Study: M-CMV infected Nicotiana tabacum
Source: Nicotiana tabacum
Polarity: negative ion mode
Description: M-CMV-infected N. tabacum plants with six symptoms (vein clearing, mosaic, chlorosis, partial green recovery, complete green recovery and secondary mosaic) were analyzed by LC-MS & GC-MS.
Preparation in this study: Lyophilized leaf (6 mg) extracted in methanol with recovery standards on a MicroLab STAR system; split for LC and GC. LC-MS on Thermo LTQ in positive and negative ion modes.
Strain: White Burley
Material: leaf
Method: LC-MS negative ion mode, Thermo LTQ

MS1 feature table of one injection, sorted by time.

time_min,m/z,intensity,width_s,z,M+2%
6.17,221.2,1.7e3,4,-,-
6.17,385.1,1.7e3,4,-,-
6.17,538.7,1.6e3,4,-,-
6.17,735.7,1.5e3,6,-,-
6.17,382.5,1.3e3,3,-,-
6.18,381.5,2.4e3,9,-,-
6.18,747.5,2.3e3,6,-,-
6.18,670.9,2.0e3,4,-,-
6.18,270.3,1.4e3,3,-,-
6.19,805.5,7.2e3,7,-,-
6.19,357.3,7.0e3,7,-,-
6.19,862.4,4.6e3,6,1,-
6.19,732.7,4.3e3,15,-,-
6.19,701.8,3.2e3,7,-,-
6.19,820.6,3.1e3,8,-,-
6.19,967.6,2.2e3,7,-,-
6.19,779.9,2.1e3,2,-,-
6.19,494.5,1.8e3,6,-,-
6.19,382.9,1.4e3,5,-,-
6.19,625.0,1.4e3,6,-,-
6.19,961.6,1.3e3,6,-,-
6.19,395.6,1.3e3,3,-,-
6.19,977.8,1.1e3,5,-,-
6.19,782.6,1.1e3,7,-,-
6.20,337.6,3.4e3,2,-,-
6.20,663.7,3.1e3,2,-,-
6.20,872.7,2.5e3,4,-,-
6.20,353.3,2.3e3,2,-,-
6.20,795.7,2.1e3,6,-,-
6.20,916.0,1.7e3,4,-,-
6.20,160.0,1.7e3,4,-,-
6.20,739.8,1.3e3,3,-,-
6.20,597.6,1.3e3,6,-,-
6.20,839.4,1.3e3,3,-,-
6.20,986.0,1.2e3,3,-,-
6.20,883.6,1.0e3,3,-,-
6.20,808.9,9.2e2,4,-,-
6.20,754.2,8.7e2,6,-,-
6.20,909.0,6.1e3,3,-,-
6.20,681.5,3.3e3,2,-,-
